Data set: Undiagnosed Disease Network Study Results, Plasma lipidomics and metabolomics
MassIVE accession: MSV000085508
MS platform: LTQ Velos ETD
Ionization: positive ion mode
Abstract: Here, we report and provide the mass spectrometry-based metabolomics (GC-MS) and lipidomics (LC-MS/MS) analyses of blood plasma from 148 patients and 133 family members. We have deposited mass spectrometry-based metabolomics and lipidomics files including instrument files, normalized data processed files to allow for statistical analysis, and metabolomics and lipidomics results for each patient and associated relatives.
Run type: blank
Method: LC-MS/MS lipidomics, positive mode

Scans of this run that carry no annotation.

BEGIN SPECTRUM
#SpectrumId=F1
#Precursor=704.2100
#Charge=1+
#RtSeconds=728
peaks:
668.9805 [100.0%]
447.0506 [69.8%]
430.9543 [54.1%]
373.0640 [35.4%]
446.0443 [33.6%]
371.0530 [32.2%]
444.9982 [28.7%]
356.9820 [27.9%]
429.0807 [26.7%]
297.0135 [25.0%]
223.0770 [24.4%]
372.0610 [17.6%]
429.9895 [16.2%]
355.0435 [13.9%]
686.4815 [13.2%]
652.8889 [10.9%]
667.9041 [10.3%]
282.9822 [9.6%]
299.0771 [9.1%]
225.0506 [7.8%]
667.0259 [7.2%]
300.9860 [7.2%]
223.9938 [5.7%]
356.0532 [5.5%]
314.9523 [4.7%]
281.2263 [4.5%]
228.9748 [4.4%]
281.9418 [4.3%]
END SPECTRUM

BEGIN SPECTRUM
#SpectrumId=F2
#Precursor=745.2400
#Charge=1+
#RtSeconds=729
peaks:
726.8058 [100.0%]
727.6497 [53.8%]
425.3089 [34.2%]
629.2731 [33.8%]
705.1949 [33.2%]
666.4362 [32.9%]
231.1603 [32.4%]
709.7634 [29.2%]
685.1928 [28.6%]
697.8704 [27.1%]
710.6101 [26.7%]
683.6375 [25.6%]
728.4599 [22.7%]
367.1722 [21.1%]
177.1904 [20.8%]
309.0304 [20.1%]
533.3703 [18.2%]
517.3286 [17.9%]
687.3265 [16.9%]
403.2118 [16.3%]
462.2899 [16.1%]
659.9755 [15.9%]
656.9195 [15.6%]
369.1802 [15.3%]
631.1995 [15.3%]
427.4970 [15.2%]
523.2447 [15.1%]
409.2693 [14.9%]
711.8466 [14.6%]
571.5964 [13.9%]
164.0990 [13.1%]
603.5346 [13.1%]
477.6736 [12.7%]
680.8487 [12.7%]
639.2609 [12.7%]
686.5905 [12.6%]
END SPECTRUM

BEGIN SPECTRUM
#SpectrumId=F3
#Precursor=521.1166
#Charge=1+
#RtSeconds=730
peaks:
223.0636 [100.0%]
281.0508 [80.5%]
299.0614 [49.9%]
225.0431 [42.5%]
415.0358 [19.3%]
400.9808 [13.5%]
149.0449 [8.8%]
326.9661 [8.1%]
207.0316 [7.2%]
147.0656 [7.0%]
341.0199 [6.0%]
279.0457 [5.1%]
218.1971 [4.6%]
401.4668 [4.5%]
145.1419 [4.3%]
128.1527 [4.2%]
END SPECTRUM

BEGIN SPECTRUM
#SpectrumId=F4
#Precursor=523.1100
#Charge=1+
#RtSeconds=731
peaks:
283.0495 [100.0%]
505.0467 [92.0%]
281.0692 [77.4%]
299.0563 [64.3%]
223.0136 [53.0%]
301.0637 [51.8%]
225.0950 [43.5%]
282.0750 [34.1%]
297.1530 [23.4%]
300.1115 [17.5%]
298.2281 [15.9%]
224.0924 [15.8%]
491.1311 [8.5%]
507.0640 [8.1%]
227.0869 [5.3%]
207.0643 [4.5%]
END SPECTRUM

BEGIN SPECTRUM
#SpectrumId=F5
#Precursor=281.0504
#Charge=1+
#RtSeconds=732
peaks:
263.1887 [100.0%]
207.1330 [63.6%]
266.7826 [24.5%]
205.9583 [23.7%]
245.1889 [23.0%]
105.0377 [16.6%]
205.1477 [16.6%]
222.9891 [15.7%]
148.9975 [15.6%]
264.1935 [12.6%]
143.0848 [12.3%]
193.1895 [10.7%]
253.0864 [10.0%]
123.0900 [9.7%]
189.1195 [8.9%]
120.9464 [8.8%]
264.8044 [8.2%]
164.8107 [7.4%]
169.0224 [6.7%]
248.7835 [6.5%]
153.1031 [6.1%]
159.0824 [5.2%]
246.9951 [5.2%]
183.0032 [5.0%]
209.2210 [5.0%]
137.1166 [4.7%]
150.0197 [4.2%]
239.1348 [4.2%]
END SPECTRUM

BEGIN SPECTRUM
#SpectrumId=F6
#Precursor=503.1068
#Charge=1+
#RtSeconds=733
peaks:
281.0511 [100.0%]
149.0448 [83.2%]
299.0616 [66.5%]
415.0369 [45.3%]
344.9762 [30.1%]
147.0656 [26.4%]
326.9658 [24.4%]
221.0843 [20.8%]
341.0176 [20.1%]
359.0283 [13.4%]
167.0555 [9.8%]
239.0951 [7.2%]
END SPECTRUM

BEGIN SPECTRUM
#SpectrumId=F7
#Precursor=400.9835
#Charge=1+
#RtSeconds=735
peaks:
383.3512 [100.0%]
382.2869 [86.6%]
300.2750 [63.8%]
386.0775 [34.4%]
301.3073 [33.9%]
343.2845 [31.6%]
311.2517 [31.0%]
341.2706 [21.5%]
365.3684 [20.5%]
327.1342 [19.8%]
255.0766 [17.7%]
299.2558 [14.5%]
399.1363 [14.2%]
329.2834 [12.6%]
137.0667 [12.3%]
284.2551 [12.3%]
237.2630 [12.2%]
270.1380 [12.2%]
342.3497 [12.0%]
287.1066 [11.1%]
392.8665 [10.4%]
180.8273 [9.9%]
271.8047 [9.6%]
279.3436 [9.5%]
371.4138 [8.3%]
355.3843 [7.9%]
197.2065 [7.6%]
269.2486 [7.6%]
209.1877 [7.5%]
212.9773 [7.4%]
356.3578 [7.4%]
384.3135 [7.0%]
305.7156 [7.0%]
211.1886 [6.9%]
344.2404 [6.7%]
174.0810 [6.3%]
END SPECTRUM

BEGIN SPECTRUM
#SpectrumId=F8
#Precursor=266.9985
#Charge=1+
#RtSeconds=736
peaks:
145.1038 [100.0%]
122.0600 [48.3%]
99.9487 [33.4%]
255.7863 [29.5%]
197.1171 [28.4%]
134.9549 [23.8%]
END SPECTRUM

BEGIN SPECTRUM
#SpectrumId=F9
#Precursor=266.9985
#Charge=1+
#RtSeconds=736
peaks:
249.2480 [100.0%]
123.0492 [34.9%]
169.1206 [32.6%]
209.1268 [29.4%]
211.1043 [24.5%]
221.2690 [17.5%]
125.1303 [16.9%]
176.1132 [16.2%]
144.9715 [15.1%]
248.2481 [13.7%]
129.1181 [13.6%]
224.1587 [11.3%]
139.1387 [11.0%]
208.1710 [10.0%]
203.2220 [10.0%]
171.1111 [9.1%]
140.0954 [9.1%]
207.2314 [9.1%]
231.1768 [9.1%]
178.9919 [8.9%]
135.0080 [8.3%]
151.1057 [7.2%]
147.0185 [7.0%]
108.9992 [7.0%]
234.9483 [6.9%]
98.8668 [6.0%]
155.1023 [5.1%]
END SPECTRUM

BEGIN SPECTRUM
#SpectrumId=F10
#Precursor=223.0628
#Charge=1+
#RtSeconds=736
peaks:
206.9729 [100.0%]
208.9504 [18.7%]
208.2333 [4.9%]
END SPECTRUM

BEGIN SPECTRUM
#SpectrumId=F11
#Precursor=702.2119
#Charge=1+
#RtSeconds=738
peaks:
445.0925 [100.0%]
429.1255 [54.3%]
666.9243 [53.9%]
371.0709 [46.8%]
355.0193 [29.8%]
223.0821 [17.2%]
297.0446 [11.7%]
519.1144 [9.1%]
685.5400 [8.9%]
281.2019 [7.3%]
503.4278 [5.7%]
651.1839 [5.2%]
314.9171 [4.8%]
684.5279 [4.7%]
END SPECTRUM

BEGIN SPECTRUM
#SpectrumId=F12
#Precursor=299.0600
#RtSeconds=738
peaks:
282.9385 [100.0%]
281.0225 [71.9%]
211.1164 [14.4%]
199.1030 [10.0%]
123.0254 [8.1%]
239.0795 [7.7%]
253.1125 [5.2%]
128.8865 [4.9%]
263.0944 [4.9%]
192.9719 [4.2%]
214.0519 [4.2%]
270.9804 [4.2%]
END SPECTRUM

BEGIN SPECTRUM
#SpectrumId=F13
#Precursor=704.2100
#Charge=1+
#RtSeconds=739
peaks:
669.0762 [100.0%]
447.0878 [74.2%]
431.0389 [52.9%]
446.0962 [38.2%]
445.0578 [37.4%]
373.0605 [32.9%]
355.0062 [28.5%]
356.9907 [26.8%]
371.0600 [25.3%]
429.1444 [24.9%]
223.0242 [23.1%]
686.5993 [20.4%]
430.1866 [14.4%]
372.1918 [12.7%]
281.0410 [10.6%]
297.2058 [10.0%]
299.1067 [8.2%]
521.1039 [7.9%]
653.1269 [7.1%]
644.0013 [7.1%]
315.0484 [6.5%]
667.8045 [6.3%]
300.6717 [5.8%]
685.4442 [5.7%]
695.5580 [5.4%]
224.9850 [5.2%]
646.3426 [4.8%]
356.0085 [4.8%]
589.4781 [4.6%]
224.0817 [4.4%]
273.2960 [4.2%]
283.0167 [4.1%]
227.1890 [4.0%]
END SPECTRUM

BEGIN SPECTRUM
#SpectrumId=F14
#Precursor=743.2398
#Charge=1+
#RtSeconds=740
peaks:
725.6461 [100.0%]
658.0953 [94.1%]
683.4898 [84.2%]
336.9893 [79.2%]
680.3081 [65.5%]
485.0620 [52.9%]
607.2378 [48.6%]
338.1354 [45.7%]
655.5387 [37.4%]
707.9111 [35.9%]
412.0728 [35.0%]
486.1291 [32.0%]
613.3140 [31.0%]
627.6276 [29.3%]
659.0240 [28.4%]
731.6453 [25.5%]
685.0098 [25.3%]
455.2377 [24.8%]
708.5227 [24.5%]
724.9161 [23.9%]
726.6013 [23.8%]
569.1121 [22.8%]
355.1989 [21.5%]
628.8439 [19.2%]
430.8831 [17.9%]
521.2273 [17.8%]
668.9935 [17.4%]
687.4180 [15.7%]
685.7560 [15.5%]
443.3378 [15.2%]
295.2099 [14.2%]
629.6551 [14.0%]
488.2097 [13.9%]
369.2458 [13.7%]
499.0052 [12.9%]
460.2789 [12.8%]
END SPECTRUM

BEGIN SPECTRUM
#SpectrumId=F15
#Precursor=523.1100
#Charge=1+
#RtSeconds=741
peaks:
505.0373 [100.0%]
283.0459 [51.7%]
299.1035 [49.0%]
280.9514 [42.6%]
300.8214 [38.7%]
223.1018 [36.4%]
282.0525 [32.3%]
225.1329 [30.7%]
297.0566 [19.6%]
298.0700 [18.1%]
224.1695 [9.9%]
209.0705 [8.6%]
463.3076 [5.8%]
506.9471 [5.0%]
226.1302 [4.1%]
227.2252 [4.0%]
END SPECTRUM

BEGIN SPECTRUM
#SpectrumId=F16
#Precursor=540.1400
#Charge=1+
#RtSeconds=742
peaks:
523.1356 [100.0%]
522.0591 [18.6%]
454.9804 [12.8%]
440.1299 [4.5%]
520.6616 [4.2%]
327.1930 [4.2%]
END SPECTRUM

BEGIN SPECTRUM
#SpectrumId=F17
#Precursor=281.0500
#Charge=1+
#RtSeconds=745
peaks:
263.3228 [100.0%]
206.0939 [42.7%]
206.9623 [37.2%]
245.0936 [19.2%]
123.0980 [16.2%]
137.1478 [13.3%]
205.1871 [12.9%]
171.0974 [12.8%]
223.0978 [11.9%]
193.1104 [11.8%]
222.1243 [11.1%]
105.0006 [10.4%]
155.1695 [10.3%]
235.2169 [8.5%]
163.1427 [8.4%]
221.1849 [8.0%]
151.0779 [7.7%]
209.1067 [7.6%]
149.0769 [7.5%]
217.0157 [6.9%]
150.0599 [6.8%]
125.1045 [6.2%]
95.1247 [5.6%]
253.2310 [5.5%]
134.8188 [4.7%]
267.1282 [4.6%]
END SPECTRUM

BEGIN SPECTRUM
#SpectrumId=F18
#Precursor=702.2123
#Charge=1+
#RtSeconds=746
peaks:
445.0592 [100.0%]
429.0297 [50.7%]
667.1765 [46.9%]
371.0770 [37.3%]
355.0404 [26.4%]
297.0069 [23.2%]
223.0438 [19.7%]
685.4858 [16.0%]
666.2540 [14.3%]
281.0023 [11.5%]
519.0942 [7.3%]
503.2974 [7.3%]
340.9090 [5.7%]
684.5554 [5.6%]
651.2053 [5.0%]
315.0105 [5.0%]
617.1036 [4.8%]
END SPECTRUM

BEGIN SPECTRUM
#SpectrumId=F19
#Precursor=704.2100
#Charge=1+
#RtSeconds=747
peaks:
669.0229 [100.0%]
447.1004 [59.7%]
431.1539 [41.5%]
445.1123 [34.7%]
371.0974 [29.1%]
446.0775 [27.6%]
686.5853 [25.9%]
373.1963 [25.5%]
357.1185 [18.8%]
430.0797 [16.1%]
354.9572 [15.1%]
429.1074 [14.7%]
299.1197 [12.3%]
372.1943 [9.3%]
223.1140 [9.1%]
521.2635 [8.5%]
356.1990 [8.4%]
667.4548 [8.3%]
297.2175 [7.5%]
687.5637 [7.2%]
225.1476 [7.2%]
281.1526 [6.9%]
298.0659 [6.4%]
640.9948 [6.4%]
619.0229 [5.4%]
227.1572 [5.3%]
685.6892 [5.2%]
695.0357 [4.8%]
282.1363 [4.8%]
224.0544 [4.5%]
207.0602 [4.3%]
465.2086 [4.2%]
575.5624 [4.1%]
643.7566 [4.0%]
END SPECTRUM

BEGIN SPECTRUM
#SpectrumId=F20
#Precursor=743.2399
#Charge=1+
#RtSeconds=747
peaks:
725.5657 [100.0%]
658.9888 [55.5%]
707.3629 [44.9%]
658.1683 [42.8%]
584.1228 [28.4%]
685.2638 [27.7%]
683.3550 [27.2%]
708.5022 [26.8%]
643.6394 [23.6%]
351.3784 [23.2%]
557.6830 [22.1%]
626.4302 [20.4%]
365.1871 [19.8%]
724.5280 [19.5%]
641.3805 [19.1%]
551.4828 [18.9%]
473.3952 [18.4%]
338.2206 [17.7%]
645.1284 [17.3%]
700.5441 [16.1%]
655.7402 [15.4%]
607.7960 [14.5%]
680.5611 [14.4%]
627.1183 [13.8%]
697.4361 [13.8%]
531.4271 [13.7%]
513.2888 [13.4%]
545.2767 [13.0%]
337.3695 [12.7%]
497.3682 [11.8%]
628.1937 [11.7%]
679.8599 [11.7%]
413.4226 [11.4%]
642.1092 [11.3%]
585.7797 [10.6%]
698.6415 [10.6%]
END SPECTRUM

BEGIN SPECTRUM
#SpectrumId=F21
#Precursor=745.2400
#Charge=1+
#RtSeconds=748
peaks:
727.3165 [100.0%]
685.3757 [81.4%]
659.9495 [59.6%]
660.9233 [31.9%]
728.2010 [23.5%]
687.0901 [20.3%]
701.0675 [19.2%]
710.5576 [18.1%]
625.2857 [17.0%]
686.0408 [13.7%]
647.3271 [13.2%]
671.3487 [13.1%]
716.4973 [12.4%]
657.7442 [11.5%]
609.1496 [11.5%]
655.8190 [11.2%]
699.5490 [11.0%]
730.6451 [10.7%]
265.2045 [10.6%]
688.4259 [10.4%]
629.2115 [10.2%]
715.3904 [9.4%]
682.4646 [9.2%]
615.3031 [8.9%]
677.1698 [8.7%]
415.1185 [8.6%]
309.3211 [8.6%]
491.2544 [8.4%]
482.4424 [7.8%]
371.1648 [7.0%]
587.3727 [6.6%]
503.3533 [6.4%]
641.3530 [6.4%]
605.2063 [6.2%]
295.1029 [6.1%]
501.3641 [6.0%]
END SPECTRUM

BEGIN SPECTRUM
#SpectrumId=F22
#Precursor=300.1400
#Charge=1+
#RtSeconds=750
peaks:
283.2100 [100.0%]
282.2268 [62.1%]
183.7821 [17.6%]
168.0874 [15.6%]
220.0468 [14.9%]
241.1319 [14.3%]
223.1215 [12.5%]
281.1788 [9.2%]
214.9550 [8.9%]
71.0397 [8.6%]
159.0490 [6.1%]
147.0480 [6.1%]
122.8744 [5.9%]
256.2511 [5.8%]
207.1485 [5.2%]
241.9296 [4.6%]
237.0412 [4.2%]
END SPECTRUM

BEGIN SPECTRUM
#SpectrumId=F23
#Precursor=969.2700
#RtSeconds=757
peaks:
905.9543 [100.0%]
884.0929 [94.2%]
951.5765 [59.7%]
884.9690 [58.6%]
908.8768 [56.1%]
924.3511 [49.1%]
933.6946 [47.4%]
839.4651 [44.9%]
910.7579 [44.8%]
911.5785 [44.1%]
860.5162 [42.3%]
796.2064 [41.3%]
906.8137 [39.9%]
937.8550 [36.6%]
933.0255 [32.5%]
882.0139 [29.2%]
595.3489 [28.7%]
876.4230 [28.2%]
832.9185 [26.5%]
769.2847 [24.5%]
950.4064 [24.3%]
670.5403 [24.3%]
848.2304 [24.1%]
831.7790 [23.6%]
952.4406 [21.8%]
766.1896 [21.7%]
607.2834 [20.7%]
803.4850 [20.4%]
794.7227 [18.5%]
503.3503 [18.3%]
603.2079 [18.2%]
799.0428 [17.8%]
931.1441 [17.4%]
759.4150 [17.3%]
909.5589 [17.0%]
922.7508 [16.9%]
END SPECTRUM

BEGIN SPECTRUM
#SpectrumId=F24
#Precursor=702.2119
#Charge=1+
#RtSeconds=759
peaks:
445.0520 [100.0%]
429.0513 [64.8%]
667.2020 [58.2%]
371.0813 [46.3%]
685.4530 [20.4%]
355.0347 [20.1%]
296.9908 [19.8%]
223.0160 [14.9%]
519.2136 [14.2%]
684.5246 [12.7%]
666.5912 [12.5%]
281.0262 [9.1%]
503.2417 [6.8%]
665.9241 [6.5%]
207.0225 [6.2%]
463.1933 [6.1%]
651.2407 [5.3%]
314.9266 [4.9%]
683.7795 [4.8%]
END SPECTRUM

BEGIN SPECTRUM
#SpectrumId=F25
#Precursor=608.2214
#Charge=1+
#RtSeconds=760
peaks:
591.3324 [100.0%]
590.4754 [53.1%]
523.1039 [26.2%]
552.3536 [22.7%]
548.3575 [13.4%]
472.1446 [12.4%]
277.1928 [10.4%]
371.0639 [10.2%]
544.9187 [10.1%]
572.6597 [9.1%]
550.5139 [8.8%]
547.5674 [7.3%]
309.3295 [6.3%]
566.2438 [6.2%]
573.4808 [6.0%]
551.3961 [6.0%]
415.2809 [5.4%]
563.9058 [5.4%]
598.4218 [5.0%]
489.0373 [5.0%]
580.2668 [4.9%]
561.5699 [4.8%]
524.0946 [4.1%]
END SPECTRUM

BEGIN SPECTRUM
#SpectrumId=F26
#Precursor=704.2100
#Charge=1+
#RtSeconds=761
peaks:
447.1641 [100.0%]
669.0270 [96.3%]
431.0365 [67.0%]
445.0602 [54.0%]
687.4276 [35.3%]
371.1995 [35.0%]
686.5969 [34.8%]
429.1122 [34.5%]
373.0707 [34.3%]
668.1162 [29.3%]
446.1505 [25.9%]
357.1986 [23.4%]
356.0253 [23.2%]
430.1277 [20.4%]
355.1085 [19.7%]
372.1636 [16.5%]
521.0547 [15.9%]
299.0806 [14.0%]
223.0033 [13.1%]
281.2090 [13.1%]
685.8379 [13.1%]
644.5234 [12.4%]
653.2483 [12.1%]
645.8802 [9.3%]
225.0423 [9.3%]
297.1385 [9.0%]
695.7334 [8.8%]
183.9949 [7.8%]
343.0244 [7.6%]
619.1486 [7.5%]
209.0731 [7.5%]
251.8635 [7.4%]
601.3079 [7.3%]
573.4208 [7.2%]
574.7682 [7.0%]
646.5585 [6.9%]
END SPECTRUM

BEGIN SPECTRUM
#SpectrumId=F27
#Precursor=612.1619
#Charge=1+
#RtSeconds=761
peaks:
355.0693 [100.0%]
281.0510 [91.2%]
223.0634 [50.5%]
299.0609 [47.1%]
357.1468 [29.1%]
300.8330 [15.1%]
285.0114 [12.5%]
225.0429 [12.1%]
357.0626 [9.4%]
589.2665 [8.3%]
608.0698 [8.0%]
204.1496 [7.8%]
331.9390 [7.6%]
168.1213 [7.3%]
155.0060 [7.2%]
465.8924 [6.9%]
291.8203 [6.9%]
END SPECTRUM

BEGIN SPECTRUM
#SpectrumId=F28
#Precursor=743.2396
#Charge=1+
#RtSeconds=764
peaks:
725.5545 [100.0%]
658.2037 [63.2%]
682.7150 [47.6%]
708.6243 [44.7%]
685.2266 [36.7%]
473.3849 [36.5%]
724.5382 [33.4%]
726.6690 [32.3%]
683.4532 [30.7%]
680.4432 [22.4%]
606.7005 [22.3%]
681.5551 [22.2%]
659.1596 [22.1%]
323.1436 [20.0%]
653.4752 [19.4%]
607.6025 [16.9%]
699.9307 [16.8%]
628.5831 [16.7%]
643.2806 [16.2%]
329.0287 [14.8%]
707.3821 [14.6%]
548.8702 [14.4%]
565.1389 [13.9%]
713.4160 [13.2%]
471.2777 [12.9%]
731.5519 [12.7%]
555.0903 [12.4%]
351.1417 [12.0%]
483.5420 [11.9%]
613.5087 [11.8%]
655.3675 [11.6%]
279.0368 [10.8%]
669.4179 [10.8%]
307.2280 [10.6%]
385.2563 [10.3%]
367.1689 [10.2%]
END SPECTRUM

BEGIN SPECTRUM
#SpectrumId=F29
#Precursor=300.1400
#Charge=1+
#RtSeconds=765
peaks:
283.0638 [100.0%]
114.1481 [23.0%]
239.8753 [22.4%]
282.1655 [20.3%]
214.8584 [15.1%]
245.1388 [7.6%]
254.2130 [6.9%]
179.1355 [6.4%]
253.2641 [6.4%]
281.0795 [6.0%]
206.1909 [5.5%]
232.2651 [5.1%]
223.0023 [5.0%]
276.9885 [4.6%]
111.1441 [4.6%]
226.0783 [4.1%]
END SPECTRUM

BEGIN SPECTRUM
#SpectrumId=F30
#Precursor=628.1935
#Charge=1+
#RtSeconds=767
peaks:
355.0695 [100.0%]
281.0508 [26.2%]
223.0636 [22.3%]
285.0094 [21.2%]
299.0612 [17.5%]
266.9985 [12.4%]
341.0168 [8.8%]
359.0278 [5.9%]
221.0841 [5.3%]
371.1003 [4.6%]
225.0428 [4.5%]
297.0814 [4.2%]
149.0449 [4.1%]
END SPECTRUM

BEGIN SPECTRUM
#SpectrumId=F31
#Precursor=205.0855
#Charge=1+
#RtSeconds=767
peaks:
205.0860 [100.0%]
205.1218 [69.4%]
205.1587 [30.8%]
205.1948 [21.2%]
205.0164 [20.0%]
205.0497 [7.9%]
END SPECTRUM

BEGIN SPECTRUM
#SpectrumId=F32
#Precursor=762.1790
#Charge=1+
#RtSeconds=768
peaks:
184.0733 [100.0%]
328.8333 [78.1%]
677.0100 [37.0%]
722.1107 [28.4%]
181.8584 [24.0%]
358.2986 [23.3%]
592.0923 [22.3%]
433.6517 [21.4%]
118.8777 [21.0%]
274.0088 [21.0%]
518.1852 [20.6%]
197.9222 [20.5%]
229.2056 [20.1%]
149.1301 [20.0%]
315.0545 [18.9%]
END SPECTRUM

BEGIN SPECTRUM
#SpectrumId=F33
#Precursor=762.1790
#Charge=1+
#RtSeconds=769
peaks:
726.9761 [100.0%]
677.0364 [79.1%]
744.6035 [62.3%]
579.0874 [55.9%]
745.4285 [39.8%]
355.1255 [36.2%]
733.3848 [34.4%]
743.6104 [33.5%]
678.0202 [27.7%]
702.4429 [25.3%]
701.6392 [19.6%]
711.0665 [15.5%]
184.0410 [14.8%]
725.6402 [14.8%]
505.1004 [14.3%]
592.4472 [12.7%]
431.1250 [12.6%]
699.2398 [12.5%]
546.3430 [12.2%]
507.0817 [12.1%]
371.2050 [11.3%]
625.8754 [10.0%]
687.7625 [9.4%]
700.7970 [9.4%]
548.4512 [9.2%]
644.0686 [9.0%]
664.9603 [8.9%]
508.3387 [8.9%]
753.3031 [8.6%]
655.3564 [8.5%]
656.2484 [8.3%]
631.7648 [7.9%]
223.0858 [7.9%]
621.4930 [7.9%]
589.4222 [7.7%]
685.5121 [7.6%]
END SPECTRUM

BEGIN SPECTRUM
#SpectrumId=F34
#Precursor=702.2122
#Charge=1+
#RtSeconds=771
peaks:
444.9865 [100.0%]
666.9299 [84.7%]
428.9990 [65.0%]
371.0007 [49.7%]
685.4495 [32.0%]
297.0375 [23.7%]
355.0390 [22.3%]
222.9630 [21.2%]
684.4821 [19.1%]
683.5988 [13.1%]
503.2495 [12.9%]
519.0668 [11.6%]
617.0533 [10.4%]
281.0588 [9.3%]
651.0256 [8.9%]
341.0150 [6.1%]
207.0124 [4.7%]
653.0638 [4.6%]
665.3966 [4.5%]
463.0473 [4.3%]
642.5771 [4.3%]
END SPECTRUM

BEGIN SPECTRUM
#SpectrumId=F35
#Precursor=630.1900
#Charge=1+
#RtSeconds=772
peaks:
357.0670 [100.0%]
355.0698 [63.7%]
356.0703 [32.8%]
223.0641 [26.9%]
299.0629 [16.9%]
281.0515 [16.8%]
285.0086 [15.8%]
283.0488 [13.1%]
301.0564 [10.0%]
341.0215 [9.9%]
266.9995 [9.5%]
268.9986 [9.4%]
282.0523 [9.2%]
225.0592 [9.0%]
287.0072 [8.0%]
221.0831 [7.1%]
343.0133 [6.7%]
361.0258 [6.1%]
216.1884 [5.3%]
313.3441 [5.2%]
412.0128 [5.1%]
401.9796 [5.1%]
176.2140 [4.9%]
165.8611 [4.7%]
94.1125 [4.7%]
127.0223 [4.6%]
111.0848 [4.6%]
356.2826 [4.4%]
103.0948 [4.2%]
108.0283 [4.2%]
END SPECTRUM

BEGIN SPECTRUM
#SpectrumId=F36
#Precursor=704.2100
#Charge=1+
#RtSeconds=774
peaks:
669.1862 [100.0%]
447.1736 [99.1%]
431.0871 [69.9%]
686.5392 [66.4%]
445.2226 [55.6%]
446.1059 [50.2%]
371.1566 [41.0%]
357.1225 [36.6%]
618.8743 [35.5%]
685.6179 [34.3%]
687.4528 [30.3%]
644.4688 [24.8%]
373.1927 [22.8%]
429.2310 [21.8%]
281.1018 [21.2%]
355.2051 [20.8%]
619.9124 [18.3%]
430.1555 [18.3%]
668.3913 [17.8%]
521.0152 [17.5%]
560.9066 [17.2%]
372.1517 [15.6%]
660.5073 [14.7%]
223.1015 [14.4%]
297.0490 [13.5%]
676.1569 [13.3%]
643.5895 [12.4%]
667.4022 [12.2%]
646.4147 [11.3%]
673.7030 [11.3%]
356.1868 [11.0%]
569.1256 [11.0%]
299.2837 [10.9%]
615.8897 [9.4%]
569.8831 [9.3%]
645.4095 [9.3%]
END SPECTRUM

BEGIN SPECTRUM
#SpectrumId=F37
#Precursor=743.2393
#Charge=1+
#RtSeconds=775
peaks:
657.9869 [100.0%]
724.8197 [90.8%]
725.5585 [60.3%]
707.3265 [41.1%]
683.2944 [38.8%]
726.3973 [33.5%]
658.7950 [33.5%]
584.8777 [30.9%]
685.3707 [30.9%]
279.0109 [30.7%]
655.4940 [26.1%]
684.5449 [22.4%]
181.0744 [19.8%]
699.7097 [18.6%]
447.2790 [17.9%]
664.5087 [17.5%]
613.2671 [17.4%]
680.7343 [16.7%]
611.5902 [16.5%]
675.6411 [16.5%]
680.0325 [15.5%]
708.3948 [14.6%]
607.9431 [14.6%]
341.2321 [14.3%]
507.4969 [14.1%]
571.4312 [12.8%]
667.5731 [12.0%]
471.3630 [11.7%]
164.8925 [11.4%]
591.2727 [11.3%]
523.3713 [11.3%]
607.0364 [11.0%]
681.8638 [10.8%]
573.1873 [10.7%]
701.0693 [10.6%]
503.3016 [10.6%]
END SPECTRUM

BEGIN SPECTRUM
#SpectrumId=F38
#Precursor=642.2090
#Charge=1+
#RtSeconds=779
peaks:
355.0701 [100.0%]
237.0790 [48.0%]
281.0510 [24.6%]
341.0182 [16.8%]
299.0629 [15.7%]
285.0111 [14.0%]
223.0642 [12.8%]
266.9982 [10.6%]
359.0297 [9.4%]
429.0886 [9.1%]
225.0418 [6.5%]
371.1021 [6.0%]
149.0449 [5.8%]
221.0856 [4.7%]
358.9543 [4.2%]
END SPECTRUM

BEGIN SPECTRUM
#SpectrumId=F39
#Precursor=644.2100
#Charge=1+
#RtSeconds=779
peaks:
595.1044 [100.0%]
373.0233 [29.2%]
357.0558 [23.4%]
371.0720 [18.9%]
447.0469 [17.5%]
593.9347 [16.9%]
609.1483 [15.6%]
355.0303 [12.1%]
372.0865 [10.9%]
223.1246 [8.9%]
356.1205 [8.7%]
225.0222 [7.9%]
445.0317 [6.2%]
579.0855 [5.6%]
224.2155 [4.9%]
END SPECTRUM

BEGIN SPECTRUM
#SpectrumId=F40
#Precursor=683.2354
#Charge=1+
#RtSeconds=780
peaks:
597.8770 [100.0%]
648.3979 [93.7%]
665.4571 [78.0%]
625.4604 [72.1%]
662.7896 [66.0%]
673.9482 [63.5%]
357.1218 [62.3%]
609.1552 [61.6%]
585.5153 [55.9%]
567.0281 [55.6%]
639.7700 [47.9%]
319.1629 [47.1%]
397.3634 [44.6%]
620.0602 [41.3%]
325.1509 [41.2%]
507.5371 [39.3%]
573.4750 [38.9%]
621.0955 [34.9%]
666.3708 [34.8%]
647.4140 [34.2%]
632.3174 [34.0%]
607.3513 [33.5%]
623.2985 [30.6%]
385.2718 [29.3%]
595.9545 [29.2%]
358.3462 [29.2%]
561.4233 [29.1%]
451.4691 [27.6%]
541.0109 [26.7%]
238.8128 [25.9%]
181.0814 [25.8%]
651.4408 [25.3%]
361.2589 [24.9%]
637.9328 [24.9%]
521.1631 [24.8%]
464.4325 [24.1%]
END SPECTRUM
